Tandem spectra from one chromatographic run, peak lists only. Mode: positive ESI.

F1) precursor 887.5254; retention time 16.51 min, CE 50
strong (>30%): 807.7693 798.3395 735.0048 726.5251 627.1912 623.1223 572.1271 569.9011 522.1185 506.5634 505.0645 489.6514 476.4854 470.3763

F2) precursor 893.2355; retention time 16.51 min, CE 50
strong (>30%): 804.4252 767.4484 667.3326 654.3553 582.3029 553.3134 525.2503 508.2935

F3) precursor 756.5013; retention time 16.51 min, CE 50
strong (>30%): 634.7015 547.4376

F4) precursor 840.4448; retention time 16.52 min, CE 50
strong (>30%): 768.4307 767.4493 714.3715 693.3963 654.3591 553.3109

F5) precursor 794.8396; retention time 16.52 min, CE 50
strong (>30%): 776.4128 302.3682 245.8963 232.8984 139.8176 110.0709 86.0962

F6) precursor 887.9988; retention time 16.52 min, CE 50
strong (>30%): 129.1024 120.0807 110.0713
medium (5-30%): 420.9242 313.0239 238.2436

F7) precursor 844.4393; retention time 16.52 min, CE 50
strong (>30%): 768.4436 767.4372 655.3629 654.3593 570.3094 558.9855 467.1834 412.0395

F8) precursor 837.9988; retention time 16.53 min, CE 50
strong (>30%): 561.6951 402.2457 397.0960 277.8793 129.1029 110.0714

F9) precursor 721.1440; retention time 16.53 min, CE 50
strong (>30%): 654.3499

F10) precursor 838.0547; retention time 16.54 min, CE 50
strong (>30%): 444.1478 326.3473 189.1431 110.0718

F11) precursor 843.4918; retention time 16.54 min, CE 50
strong (>30%): 772.4211 767.4558 749.4402 654.3579

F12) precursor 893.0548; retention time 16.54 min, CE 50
strong (>30%): 866.4929 767.4464 654.3604 568.2720 553.3031 518.2751 467.1835 412.2100

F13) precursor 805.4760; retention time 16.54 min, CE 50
strong (>30%): 767.4508 754.9381 688.2905 672.1974 501.3894

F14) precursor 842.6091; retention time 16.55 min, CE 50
strong (>30%): 768.4538 767.4395 749.4213 655.3500 654.3530 553.3079 445.2074 428.2468

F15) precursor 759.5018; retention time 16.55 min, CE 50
strong (>30%): 643.7247

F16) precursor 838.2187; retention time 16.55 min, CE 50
strong (>30%): 631.8898 384.5455 367.4709 208.3865 120.0805 116.7538 110.0717 108.2621

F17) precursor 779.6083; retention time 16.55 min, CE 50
strong (>30%): 1983.6205 1293.1257

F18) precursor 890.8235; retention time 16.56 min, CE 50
strong (>30%): 866.5122 820.4785 772.4243 768.4448 767.4431 749.4424 655.3629 654.3578 637.3362 554.2863 553.3097 467.1888
medium (5-30%): 524.2468 441.1935

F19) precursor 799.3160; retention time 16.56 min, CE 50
strong (>30%): 796.8447 767.4349 654.3566 554.9310 507.2761

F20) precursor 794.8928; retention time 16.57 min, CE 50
strong (>30%): 756.6162 451.4463 390.4186 367.8208 202.0903 124.8984 120.0805 110.0713

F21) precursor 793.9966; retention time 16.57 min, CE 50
strong (>30%): 452.4177 306.8534 154.1204 135.1136 110.0710 84.0803

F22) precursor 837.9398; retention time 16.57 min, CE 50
strong (>30%): 537.4149 459.7513 316.4502 228.4194 121.2712 110.0716

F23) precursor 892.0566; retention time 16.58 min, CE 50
strong (>30%): 866.4975 820.4916 768.4451 767.4450 654.3668 651.8291 644.6106 637.3405 628.3306 553.3156 453.2098 449.2572
medium (5-30%): 400.1618

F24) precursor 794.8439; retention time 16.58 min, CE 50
strong (>30%): 280.2846 228.4302 154.8394 123.2787 110.0710 89.4311

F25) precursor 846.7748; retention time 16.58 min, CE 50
strong (>30%): 767.4520 755.4045

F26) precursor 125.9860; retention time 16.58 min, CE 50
strong (>30%): 108.0447 101.8783 84.9599

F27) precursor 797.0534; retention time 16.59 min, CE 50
strong (>30%): 768.4402 767.4413 749.4400 655.3639 654.3566 553.3111 467.1899
medium (5-30%): 742.3968 693.3770 637.3341 621.3478 538.2268 484.2858 476.2627

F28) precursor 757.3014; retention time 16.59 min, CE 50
strong (>30%): 655.3608 654.3571 553.3118 467.1885
medium (5-30%): 687.4023 637.3286 595.3528 484.2878 466.2766 427.7418 425.2154

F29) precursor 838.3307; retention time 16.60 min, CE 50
strong (>30%): 607.6913 584.8537 479.0713 377.3626 129.1019 120.0807 110.0715 89.8956

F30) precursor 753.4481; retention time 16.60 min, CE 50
strong (>30%): 265.7348 228.4349 226.9631 106.0572 88.3169 83.6996

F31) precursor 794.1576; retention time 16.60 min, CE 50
strong (>30%): 460.0328 427.0528 145.0060 110.1023 110.0711 88.0382 84.0804

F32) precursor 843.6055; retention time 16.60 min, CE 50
strong (>30%): 840.6180 768.4476 749.4369 654.3591 400.1645

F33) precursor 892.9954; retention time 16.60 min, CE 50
strong (>30%): 889.4822 847.7535 827.4254 825.4373 772.4130 767.4478 654.3563 473.2572 427.7477

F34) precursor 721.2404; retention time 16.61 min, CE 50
strong (>30%): 3033.6873 2814.1235 2389.7607 935.5090 849.5903 721.2957

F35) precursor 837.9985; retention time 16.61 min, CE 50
strong (>30%): 319.3110 228.4289 188.3220 110.0718

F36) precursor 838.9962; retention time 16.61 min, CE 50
strong (>30%): 110.0717
medium (5-30%): 267.6306 228.4202

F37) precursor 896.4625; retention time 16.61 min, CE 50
strong (>30%): 758.3553 654.3568

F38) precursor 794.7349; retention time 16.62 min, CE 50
strong (>30%): 274.2508 135.9773 129.1027 110.0717

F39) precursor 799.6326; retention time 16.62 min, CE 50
strong (>30%): 506.5076

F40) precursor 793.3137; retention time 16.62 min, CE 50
strong (>30%): 280.7320 228.4363 144.3978 110.0711 107.8858

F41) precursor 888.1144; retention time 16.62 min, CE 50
strong (>30%): 728.2786 602.6526 129.1031 120.0808 110.0713
medium (5-30%): 690.4949

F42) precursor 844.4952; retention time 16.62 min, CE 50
strong (>30%): 839.5585 772.4188 767.4372 540.1597 538.2156 499.8463

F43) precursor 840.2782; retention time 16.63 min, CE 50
strong (>30%): 767.4294 759.6750 681.3296 503.0518

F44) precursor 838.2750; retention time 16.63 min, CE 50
strong (>30%): 493.9648 300.0577 190.7693 110.0714

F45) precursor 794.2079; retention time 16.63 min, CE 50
strong (>30%): 629.3812 560.2278 471.9401 418.8682

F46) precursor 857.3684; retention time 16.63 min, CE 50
strong (>30%): 2466.9199 1045.1293 913.9053

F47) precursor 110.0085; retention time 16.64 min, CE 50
strong (>30%): 110.0605

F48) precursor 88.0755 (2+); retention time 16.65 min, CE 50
strong (>30%): 88.0755 70.0651 43.0179
medium (5-30%): 145.8013 105.0496 91.2115 66.7224 44.1096

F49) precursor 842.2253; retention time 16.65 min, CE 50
strong (>30%): 768.4501 767.4493 749.4423 655.3623 654.3610 637.3317 553.3065 467.1935
medium (5-30%): 822.4088 795.4241 693.3852 600.2836 495.3588 458.2532

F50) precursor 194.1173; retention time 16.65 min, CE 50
strong (>30%): 194.1181 135.0442
medium (5-30%): 131.5455 118.8055

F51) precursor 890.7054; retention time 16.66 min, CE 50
strong (>30%): 866.5063 772.4288 768.4487 767.4413 749.4478 654.3583 553.3104 467.1889
medium (5-30%): 867.5067 820.4846 813.4088 791.4128 655.3598 538.2236

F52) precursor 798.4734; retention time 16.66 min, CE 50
strong (>30%): 772.9335 768.4383 767.4490 654.3660 644.3434 637.3254 632.8636 553.3078 538.2970

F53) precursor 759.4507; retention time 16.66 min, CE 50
strong (>30%): 5375.4863 937.9789 931.6783 883.2607 837.6196 759.5032

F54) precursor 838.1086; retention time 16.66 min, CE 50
strong (>30%): 120.0817 110.0714
medium (5-30%): 146.9417 130.9773 129.1016

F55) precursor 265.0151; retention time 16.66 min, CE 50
strong (>30%): 218.9835 200.9732 190.9889
medium (5-30%): 242.0000 223.9890 182.9630 172.9781 162.9944 154.9682 144.9827 134.9984 126.9728 116.9882 98.9778

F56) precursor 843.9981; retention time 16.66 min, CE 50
strong (>30%): 767.4416 749.4362 747.4237 654.3561 593.3310 425.2113

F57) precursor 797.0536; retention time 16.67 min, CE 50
strong (>30%): 772.9225 772.4233 767.4382 656.3680 655.3667 654.3583 636.8478 553.3112 538.2300 524.2497
medium (5-30%): 795.4053 768.4436 497.2112 467.1891

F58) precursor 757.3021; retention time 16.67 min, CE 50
strong (>30%): 654.3611 553.3080

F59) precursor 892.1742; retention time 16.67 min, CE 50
strong (>30%): 887.7758 866.5105 829.4654 820.4850 775.4451 767.4460 667.3561 654.3570 637.3361 564.3065 554.3016 553.3060 536.2852 445.2145

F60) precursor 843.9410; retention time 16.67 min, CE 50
strong (>30%): 819.1677 772.4321 767.4595 750.4216 654.3657 497.2157

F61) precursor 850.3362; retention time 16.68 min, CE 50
strong (>30%): 5307.8989 4858.8345 2322.3516 1924.8555 1689.9629 1607.8213 1155.0647 1131.6115 957.1302 936.0916 926.1321 855.0322 850.4949

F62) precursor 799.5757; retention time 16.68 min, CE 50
strong (>30%): 797.0620 767.4435 654.3571 557.4297 544.4769 475.4525 405.2228

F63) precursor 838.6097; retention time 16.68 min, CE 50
strong (>30%): 129.1021 120.0805 110.0708
medium (5-30%): 477.8721

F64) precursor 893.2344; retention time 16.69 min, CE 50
strong (>30%): 866.5049 820.4800 795.4113 772.4266 767.4441 750.4256 654.3550 511.2614 469.2549 468.5559

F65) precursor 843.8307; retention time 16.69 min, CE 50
strong (>30%): 821.4764 791.4112 772.9334 767.4388 655.3564 654.3624 556.8073 554.2808 430.8825

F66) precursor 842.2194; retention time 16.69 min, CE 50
strong (>30%): 797.4113 793.4432 788.4185 768.4423 767.4426 654.3579 627.3222 553.3172 441.1939
medium (5-30%): 836.1811 621.3519 546.2577 400.1615

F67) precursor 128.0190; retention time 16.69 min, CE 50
strong (>30%): 82.0653
medium (5-30%): 76.3097 49.0106 44.1505 40.5944

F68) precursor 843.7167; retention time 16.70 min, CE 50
strong (>30%): 835.4234 772.4243 767.4498 655.3694 654.3564 606.9762 553.3079 467.1908

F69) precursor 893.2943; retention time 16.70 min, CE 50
strong (>30%): 884.4655 828.4138 767.4502 754.4029 736.4337 654.3542 637.3333 553.3051 466.2744

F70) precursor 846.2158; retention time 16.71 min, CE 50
strong (>30%): 518.4838

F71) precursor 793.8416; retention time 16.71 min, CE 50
strong (>30%): 403.6623 268.0617 209.1055 110.0708 86.0960 84.0803

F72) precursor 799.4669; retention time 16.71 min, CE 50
strong (>30%): 767.4457 655.3560 654.3594 528.3036

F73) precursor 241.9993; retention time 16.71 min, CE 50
strong (>30%): 228.4200 127.5258 124.0612 121.8909 94.2399 52.2282

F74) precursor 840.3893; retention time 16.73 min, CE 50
strong (>30%): 2822.8928 2127.6108 1115.0460

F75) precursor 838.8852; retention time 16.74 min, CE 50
strong (>30%): 120.0814 110.0716
medium (5-30%): 178.1794 151.9302

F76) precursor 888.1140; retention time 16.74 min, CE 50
strong (>30%): 129.1026 120.0812 110.0706
medium (5-30%): 110.0623

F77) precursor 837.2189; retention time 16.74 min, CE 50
strong (>30%): 252.1698 129.1014 120.0806 110.0712
medium (5-30%): 557.7572 309.9801 167.8149

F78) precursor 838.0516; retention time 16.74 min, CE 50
strong (>30%): 237.9093 232.0255 129.1032 110.0717 100.0640

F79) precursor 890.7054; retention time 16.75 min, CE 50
strong (>30%): 866.5149 820.4822 767.4407 656.3713 655.3652 654.3516 553.3076 524.2459 467.1898 400.1647
medium (5-30%): 795.4177 772.4333 749.4417 554.2836

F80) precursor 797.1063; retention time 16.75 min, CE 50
strong (>30%): 795.4238 778.4543 772.4193 768.4516 767.4447 749.4472 673.3710 654.3590 637.3193 593.3256 553.3115 538.2242 467.1883
medium (5-30%): 477.2466

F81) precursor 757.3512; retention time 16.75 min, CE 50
strong (>30%): 733.4462 654.3608 566.7950 479.2726 471.3346

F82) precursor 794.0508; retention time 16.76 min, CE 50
strong (>30%): 498.0367 433.6620 388.8515 363.7719 110.0715 84.0809

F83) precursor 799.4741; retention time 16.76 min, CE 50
strong (>30%): 781.8358 767.4477 763.1122 654.3566 507.0757

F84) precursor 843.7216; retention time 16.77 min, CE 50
strong (>30%): 795.4160 767.4341 654.3582 553.3012 524.2482 518.7975

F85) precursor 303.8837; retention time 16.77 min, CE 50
strong (>30%): 91.0541 58.0651
medium (5-30%): 212.2379

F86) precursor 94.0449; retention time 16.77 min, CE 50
strong (>30%): 71.0290 62.0238
medium (5-30%): 94.0450 83.0382 57.0020

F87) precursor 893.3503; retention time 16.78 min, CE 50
strong (>30%): 827.4221 772.4247 767.4375 654.3571 553.3072 484.2862

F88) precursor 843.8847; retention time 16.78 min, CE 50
strong (>30%): 808.2356 767.4525 654.3627 637.3510 476.2662 445.6050

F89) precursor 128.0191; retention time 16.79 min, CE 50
strong (>30%): 82.0653 55.0545
medium (5-30%): 88.9105

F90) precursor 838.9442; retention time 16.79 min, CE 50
strong (>30%): 815.8406 562.7986 441.3347 330.8160 200.7701 184.1051 181.0011 120.0804 110.0715 98.9702
medium (5-30%): 143.0375

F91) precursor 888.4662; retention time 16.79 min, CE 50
strong (>30%): 129.1031 120.0813 110.0715
medium (5-30%): 179.9086

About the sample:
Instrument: Thermo Orbitrap Exploris 240
Run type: pooled QC
Sample: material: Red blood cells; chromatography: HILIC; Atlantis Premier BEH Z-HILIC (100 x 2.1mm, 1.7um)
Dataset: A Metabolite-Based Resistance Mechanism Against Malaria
